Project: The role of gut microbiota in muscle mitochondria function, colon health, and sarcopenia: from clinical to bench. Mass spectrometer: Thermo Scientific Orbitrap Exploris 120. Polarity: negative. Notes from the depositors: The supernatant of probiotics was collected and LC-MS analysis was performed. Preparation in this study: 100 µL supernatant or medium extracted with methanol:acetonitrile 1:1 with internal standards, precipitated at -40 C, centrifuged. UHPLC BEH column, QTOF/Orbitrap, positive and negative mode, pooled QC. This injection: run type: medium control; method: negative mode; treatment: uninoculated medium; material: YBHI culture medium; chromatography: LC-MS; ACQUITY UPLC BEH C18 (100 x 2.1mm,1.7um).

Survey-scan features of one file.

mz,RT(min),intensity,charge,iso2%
522.2,1.12,1.8e5,-,-
111.0,1.13,5.9e5,-,-
154.1,1.13,3.5e5,-,-
466.3,1.14,1.8e5,-,-
439.2,1.14,1.5e5,-,-
271.1,1.16,2.9e6,-,-
382.2,1.16,2.1e6,1,15
194.0,1.16,1.1e6,-,-
401.1,1.16,8.2e5,1,-
167.0,1.16,7.6e5,-,-
193.0,1.16,6.2e5,-,-
269.2,1.16,5.2e5,-,-
320.0,1.16,4.7e5,-,-
349.1,1.16,4.5e5,1,-
377.2,1.16,3.6e5,-,-
378.9,1.16,3.5e5,-,-
151.1,1.16,2.5e5,-,-
247.0,1.16,2.5e5,-,-
419.3,1.16,1.8e5,-,-
392.1,1.16,1.6e5,-,-
209.1,1.16,1.4e5,-,-
313.1,1.17,1.9e6,-,-
484.1,1.17,1.2e6,1,-
329.2,1.17,1.2e6,-,-
270.1,1.17,9.4e5,-,-
375.1,1.17,7.7e5,-,-
348.0,1.17,7.2e5,-,-
139.0,1.17,6.3e5,-,-
178.1,1.17,5.5e5,-,-
71.0,1.17,5.3e5,-,-
101.0,1.17,4.6e5,-,-
174.0,1.17,3.8e5,-,-
292.1,1.17,3.5e5,-,-
164.0,1.17,3.4e5,-,-
357.3,1.17,3.0e5,-,-
302.1,1.17,2.9e5,-,-
189.0,1.17,2.8e5,-,-
261.1,1.17,2.1e5,-,-
138.0,1.17,1.6e5,-,-
355.2,1.17,1.5e5,-,-
332.1,1.17,1.5e5,-,-
353.0,1.18,1.3e6,-,-
131.0,1.18,1.1e6,-,-
176.0,1.18,7.8e5,-,-
213.1,1.18,6.8e5,-,-
75.0,1.18,5.1e5,-,-
242.1,1.18,4.2e5,-,-
132.0,1.18,3.1e5,-,-
188.0,1.18,2.8e5,-,-
267.1,1.19,1.8e6,-,-
73.0,1.19,3.6e5,-,-
130.1,1.20,1.1e6,-,-
141.0,1.20,8.2e5,-,-
116.1,1.20,5.6e5,-,-
406.1,1.20,2.9e5,-,-
283.3,1.20,2.8e5,-,-
224.1,1.21,1.6e6,1,-
252.0,1.21,9.6e5,-,-
556.2,1.21,4.3e5,1,-
340.0,1.21,3.5e5,-,-
179.1,1.21,3.4e5,-,-
432.1,1.21,3.4e5,-,-
241.1,1.21,3.3e5,-,-
99.0,1.21,3.0e5,-,-
155.0,1.21,2.9e5,-,-
448.2,1.21,2.2e5,-,-
473.2,1.21,1.8e5,1,-
246.1,1.21,1.7e5,-,-
156.1,1.21,1.7e5,-,-
106.0,1.21,1.5e5,-,-
445.2,1.22,2.8e5,-,-
293.2,1.22,1.5e5,-,-
184.1,1.23,2.4e6,-,-
376.2,1.23,2.0e6,1,-
253.1,1.23,4.7e5,-,-
135.9,1.23,4.2e5,-,-
124.0,1.23,4.1e5,-,-
222.1,1.23,3.6e5,-,-
438.1,1.23,2.2e5,-,-
143.0,1.23,1.8e5,-,-
74.0,1.23,1.5e5,-,-
356.3,1.24,1.5e6,-,-
305.1,1.24,8.8e5,-,-
228.0,1.24,7.1e5,-,-
327.2,1.24,1.9e5,-,-
370.2,1.24,1.7e5,-,-
375.2,1.24,1.7e5,-,-
359.1,1.24,1.5e5,-,-
163.1,1.24,1.4e5,-,-
421.2,1.26,6.2e5,-,-
342.2,1.26,5.6e5,-,-
291.1,1.26,4.1e5,-,-
297.0,1.26,3.8e5,-,-
447.1,1.26,3.5e5,-,-
351.1,1.26,2.5e5,-,-
308.1,1.26,1.9e5,-,-
364.1,1.26,1.8e5,-,-
423.2,1.26,1.8e5,-,-
414.1,1.27,1.6e6,1,-
331.1,1.27,7.9e5,-,-
392.2,1.27,7.5e5,1,-
273.1,1.27,4.1e5,-,-
409.1,1.27,2.4e5,-,-
378.1,1.29,1.0e6,1,-
482.1,1.29,5.2e5,-,-
391.1,1.29,5.0e5,-,-
620.3,1.29,2.7e5,-,-
600.3,1.29,2.7e5,-,-
434.2,1.29,2.5e5,-,-
336.2,1.29,1.7e5,-,-
586.3,1.29,1.4e5,-,-
487.1,1.30,6.1e5,-,-
480.2,1.30,2.6e5,-,-
521.2,1.30,2.6e5,-,-
288.0,1.30,2.5e5,-,-
339.1,1.30,1.7e5,-,-
287.1,1.31,7.3e5,-,-
405.1,1.31,5.6e5,-,-
110.0,1.31,3.5e5,-,-
306.1,1.32,1.5e6,-,-
70.2,1.32,1.4e5,-,-
111.0,1.34,2.8e6,-,-
495.1,1.36,2.8e5,-,-
130.1,1.36,1.6e5,-,-
451.3,1.37,9.5e5,1,-
220.0,1.38,1.2e6,-,-
184.1,1.38,7.8e5,-,-
269.1,1.38,6.0e5,-,-
108.9,1.38,4.9e5,-,-
222.1,1.38,4.5e5,-,-
422.2,1.38,3.2e5,-,-
319.1,1.38,2.1e5,-,-
383.2,1.38,1.5e5,-,-
329.1,1.39,2.9e6,1,-
392.2,1.39,1.3e6,-,-
356.3,1.39,1.3e6,-,-
365.2,1.39,1.1e6,-,-
412.2,1.39,1.0e6,1,-
258.0,1.39,9.7e5,1,-
301.1,1.39,8.7e5,-,-
410.2,1.39,8.0e5,-,-
333.1,1.39,7.7e5,-,-
411.1,1.39,6.9e5,-,-
285.2,1.39,4.3e5,-,-
150.9,1.39,3.8e5,-,-
377.2,1.39,3.1e5,-,-
307.1,1.39,2.8e5,-,-
274.1,1.39,2.7e5,-,-
318.1,1.39,2.6e5,-,-
471.3,1.39,2.6e5,-,-
308.1,1.39,2.5e5,-,-
385.1,1.39,2.3e5,-,-
343.2,1.39,1.6e5,-,-
305.1,1.40,2.2e6,-,-
437.2,1.40,1.2e6,-,-
374.2,1.40,8.9e5,-,-
330.1,1.40,5.0e5,-,-
394.2,1.40,4.8e5,-,-
485.3,1.40,3.6e5,-,-
228.0,1.40,2.6e5,-,-
309.2,1.40,2.1e5,-,-
389.1,1.40,2.0e5,-,-
324.1,1.40,1.8e5,-,-
148.0,1.41,1.4e6,-,-
199.0,1.41,8.5e5,-,-
231.0,1.41,6.6e5,-,-
150.0,1.41,5.4e5,-,-
96.9,1.41,4.7e5,-,-
226.0,1.41,4.1e5,-,-
182.1,1.41,1.7e5,-,-
287.1,1.42,1.3e6,-,-
342.2,1.42,9.1e5,-,-
252.9,1.42,5.0e5,-,-
321.1,1.42,5.0e5,-,-
217.0,1.42,4.9e5,-,-
439.2,1.42,3.6e5,-,-
187.1,1.42,2.3e5,-,-
210.1,1.42,1.8e5,-,-
206.1,1.42,1.4e5,-,-
358.1,1.43,2.2e6,-,-
162.0,1.43,6.8e5,-,-
195.0,1.43,3.4e5,-,-
75.9,1.44,2.2e5,-,-
94.9,1.45,2.8e6,-,-
193.0,1.45,1.1e6,-,-
108.9,1.45,6.3e5,-,-
99.0,1.45,5.0e5,-,-
176.0,1.45,2.7e5,-,-
544.3,1.47,2.1e6,1,-
235.0,1.47,1.7e6,-,-
234.1,1.47,1.4e6,-,-
541.2,1.47,1.2e6,-,-
402.1,1.47,7.3e5,-,-
250.9,1.47,5.8e5,-,-
293.1,1.47,5.6e5,-,-
414.1,1.47,5.5e5,-,-
359.1,1.47,4.9e5,-,-
120.0,1.47,2.6e5,-,-
266.1,1.48,1.2e6,1,-
360.1,1.48,6.7e5,-,-
291.1,1.48,6.6e5,-,-
289.1,1.48,6.3e5,-,-
212.1,1.48,5.6e5,-,-
436.1,1.48,3.9e5,-,-
262.1,1.48,3.8e5,-,-
540.2,1.48,3.5e5,-,-
270.1,1.48,3.3e5,-,-
491.3,1.48,3.0e5,-,-
290.1,1.48,2.9e5,-,-
317.1,1.48,2.7e5,-,-
380.2,1.48,2.6e5,-,-
362.2,1.48,2.3e5,-,-
260.1,1.48,2.3e5,-,-
113.0,1.50,2.2e6,-,-
324.1,1.50,1.8e6,-,-
75.5,1.50,1.3e6,-,-
186.1,1.50,8.4e5,-,-
943.9,1.50,6.2e5,-,-
429.1,1.50,6.1e5,-,-
204.1,1.50,5.9e5,-,-
258.1,1.50,5.8e5,-,-
152.9,1.50,4.2e5,-,-
837.9,1.50,4.0e5,-,-
76.0,1.50,3.9e5,-,-
253.1,1.50,3.8e5,-,-
269.1,1.50,3.5e5,-,-
542.2,1.50,3.5e5,-,-
293.2,1.50,3.4e5,-,-
836.5,1.50,3.3e5,-,-
312.2,1.50,3.3e5,-,-
179.1,1.50,3.1e5,-,-
283.2,1.50,2.8e5,-,-
286.1,1.51,2.5e6,-,-
238.0,1.51,2.0e6,-,-
982.0,1.51,4.4e5,-,-
180.1,1.51,4.0e5,-,-
373.1,1.51,3.8e5,-,-
308.1,1.51,2.8e5,-,-
471.3,1.51,2.7e5,-,-
244.1,1.51,2.6e5,-,-
1012.1,1.51,2.5e5,-,-
389.1,1.51,2.4e5,-,-
945.8,1.51,2.0e5,-,-
264.1,1.51,1.8e5,-,-
229.0,1.52,1.2e6,-,-
112.0,1.52,1.0e6,-,-
299.1,1.52,9.4e5,-,-
152.1,1.52,7.6e5,-,-
249.1,1.52,6.6e5,-,-
111.0,1.52,6.0e5,-,-
337.1,1.52,5.2e5,-,-
219.0,1.52,4.9e5,-,-
177.0,1.52,4.9e5,-,-
367.1,1.52,4.6e5,-,-
190.0,1.52,4.1e5,-,-
943.5,1.52,3.7e5,-,-
248.1,1.52,3.2e5,-,-
947.0,1.52,3.0e5,-,-
784.9,1.52,2.5e5,-,-
118.1,1.52,2.2e5,-,-
1104.9,1.52,2.0e5,-,-
78.9,1.52,1.8e5,-,-
978.7,1.53,5.4e5,-,-
840.0,1.53,4.1e5,-,-
1016.0,1.53,4.1e5,-,-
838.7,1.53,3.7e5,1,-
693.3,1.53,3.3e5,-,-
731.4,1.53,1.5e5,-,-
335.1,1.54,1.3e6,1,-
837.3,1.54,5.2e5,-,-
944.5,1.54,5.1e5,1,-
1052.0,1.54,4.5e5,1,-
978.0,1.54,3.8e5,-,-
694.0,1.54,3.3e5,-,-
696.7,1.54,2.6e5,-,-
1018.0,1.54,2.5e5,-,-
1018.7,1.54,2.1e5,-,-
1077.6,1.54,2.1e5,1,-
932.7,1.54,2.0e5,-,-
766.0,1.54,2.0e5,-,-
802.7,1.54,2.0e5,-,-
891.0,1.54,1.9e5,-,-
917.5,1.54,1.8e5,-,-
905.8,1.54,1.8e5,-,-
904.3,1.54,1.7e5,-,-
931.2,1.54,1.4e5,-,-
141.0,1.55,5.1e5,-,-
785.7,1.55,2.6e5,-,-
1049.4,1.55,2.0e5,-,-
877.8,1.55,1.6e5,-,-
263.1,1.57,7.3e5,-,-
424.1,1.57,2.8e5,-,-
1050.7,1.57,2.7e5,-,-
265.1,1.57,2.3e5,-,-
765.3,1.57,1.9e5,-,-
892.4,1.57,1.7e5,-,-
871.3,1.58,2.0e5,-,-
903.3,1.58,1.5e5,-,-
834.7,1.58,1.5e5,-,-
946.0,1.59,4.6e5,-,-
836.7,1.59,3.7e5,-,-
783.7,1.59,2.2e5,-,-
1106.0,1.59,1.6e5,-,-
943.5,1.60,3.8e5,-,-
1017.3,1.60,2.8e5,-,-
892.5,1.60,1.8e5,-,-
976.7,1.60,1.4e5,-,-
1104.5,1.61,1.9e5,1,-
497.7,1.61,1.5e5,-,-
147.1,1.62,2.6e6,-,-
223.0,1.62,1.2e6,-,-
235.0,1.62,7.0e5,-,-
980.7,1.62,4.1e5,-,-
918.5,1.62,1.8e5,-,-
1033.7,1.62,1.5e5,-,-
1052.7,1.63,2.4e5,-,-
154.1,1.63,1.9e5,-,-
785.6,1.63,1.5e5,-,-
251.1,1.64,4.3e5,-,-
696.0,1.64,2.8e5,-,-
1014.0,1.64,2.8e5,-,-
1105.0,1.64,1.6e5,-,-
891.5,1.66,2.4e5,-,-
783.7,1.66,2.2e5,-,-
1107.0,1.66,1.7e5,-,-
730.7,1.66,1.5e5,-,-
157.0,1.67,1.1e6,-,-
942.5,1.67,2.9e5,-,-
948.0,1.67,1.8e5,-,-
553.3,1.67,1.7e5,-,-
984.0,1.67,1.5e5,-,-
785.7,1.67,1.5e5,-,-
944.5,1.68,4.5e5,-,-
695.3,1.68,3.7e5,-,-
334.1,1.68,3.0e5,-,-
88.0,1.68,2.9e5,-,-
979.7,1.68,1.7e5,-,-
1079.0,1.68,1.7e5,-,-
925.0,1.68,1.5e5,-,-
932.3,1.68,1.5e5,-,-
944.0,1.69,6.8e5,-,-
979.3,1.69,4.5e5,-,-
982.7,1.69,3.5e5,-,-
838.7,1.69,3.4e5,-,-
839.3,1.69,3.2e5,-,-
1052.7,1.69,2.4e5,-,-
1053.3,1.69,2.3e5,-,-
980.0,1.70,5.9e5,-,-
945.5,1.70,4.8e5,1,-
694.7,1.70,3.0e5,-,-
499.7,1.70,2.7e5,-,-
837.5,1.70,2.6e5,-,-
874.7,1.70,2.5e5,-,-
1106.1,1.70,2.3e5,-,-
942.6,1.70,1.7e5,-,-
878.7,1.70,1.7e5,-,-
786.3,1.70,1.6e5,-,-
800.7,1.70,1.5e5,-,-
315.1,1.71,1.3e6,-,-
350.2,1.71,9.5e5,-,-
102.0,1.71,6.9e5,-,-
838.0,1.71,6.1e5,1,-
410.2,1.71,5.5e5,-,-
836.0,1.71,4.6e5,1,-
1015.3,1.71,4.3e5,-,-
872.7,1.71,3.5e5,-,-
872.0,1.71,2.9e5,-,-
783.0,1.71,2.8e5,-,-
498.3,1.71,2.2e5,-,-
291.1,1.72,3.1e6,-,-
264.0,1.72,3.0e6,-,-
356.2,1.72,2.6e6,-,-
201.1,1.72,2.6e6,-,-
128.0,1.72,2.5e6,-,-
166.0,1.72,2.4e6,-,-
307.1,1.72,2.0e6,-,-
152.0,1.72,1.8e6,-,-
164.1,1.72,1.5e6,1,-
437.3,1.72,1.5e6,1,-
326.2,1.72,1.5e6,-,-
183.0,1.72,1.2e6,-,-
182.1,1.72,1.1e6,-,-
167.0,1.72,1.1e6,-,-
469.2,1.72,1.1e6,1,-
335.1,1.72,8.8e5,1,-
281.1,1.72,8.8e5,-,-
316.1,1.72,8.8e5,-,-
333.1,1.72,8.5e5,-,-
253.1,1.72,8.5e5,-,-
340.2,1.72,8.3e5,-,-
200.1,1.72,8.0e5,-,-
487.3,1.72,7.9e5,-,-
331.1,1.72,7.8e5,1,-
218.1,1.72,7.2e5,-,-
125.0,1.72,7.1e5,-,-
317.1,1.72,6.8e5,-,-
370.2,1.72,6.5e5,-,-
491.3,1.72,6.3e5,-,-
390.2,1.72,6.1e5,-,-
365.2,1.72,6.1e5,-,-
